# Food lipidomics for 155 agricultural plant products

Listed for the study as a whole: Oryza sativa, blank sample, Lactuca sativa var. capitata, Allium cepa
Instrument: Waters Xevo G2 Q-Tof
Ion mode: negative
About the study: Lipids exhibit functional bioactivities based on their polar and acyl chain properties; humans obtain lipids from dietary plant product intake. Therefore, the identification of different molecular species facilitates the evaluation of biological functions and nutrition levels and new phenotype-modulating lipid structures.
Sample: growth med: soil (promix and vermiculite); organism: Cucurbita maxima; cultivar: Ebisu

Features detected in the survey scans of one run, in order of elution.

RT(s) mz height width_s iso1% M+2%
297 973.551 2.9e2 2 - -
297 187.938 2.2e2 3 - -
297 320.712 2.3e2 3 - -
298 847.577 2.5e2 4 - -
298 860.638 6.9e2 3 - -
298 996.707 6.7e2 3 - -
298 1012.542 3.8e2 2 - -
298 798.631 3.5e2 2 - -
298 950.670 3.4e2 5 - -
298 880.542 2.6e2 3 - -
298 944.625 3.2e2 2 - -
298 803.559 3.7e2 4 - -
298 958.615 3.5e2 2 - -
298 870.631 2.9e2 2 - -
298 973.519 2.1e2 2 - -
299 532.445 4.9e2 3 - -
299 797.605 2.9e2 2 - -
299 981.534 2.8e2 2 - -
299 691.431 5.0e2 14 - -
299 858.622 2.6e2 2 - -
299 1011.555 4.6e2 3 - -
299 697.475 2.8e2 2 - -
299 901.586 2.1e2 1 - -
300 876.651 6.2e2 2 - -
300 943.633 5.4e2 4 - -
300 822.557 3.1e2 3 - -
300 1009.487 2.4e2 2 - -
300 991.542 4.2e2 2 - -
300 322.715 3.9e2 5 - -
300 1012.555 3.2e2 2 - -
300 1039.527 2.8e2 2 - -
300 952.528 6.7e2 2 - -
300 927.625 6.7e2 5 - -
300 859.635 4.0e2 2 - -
300 830.671 3.4e2 2 - -
301 695.463 4.0e2 6 - -
301 824.549 3.5e2 2 - -
301 893.657 3.4e2 3 - -
301 1021.483 2.8e2 1 - -
301 772.583 2.7e2 2 - -
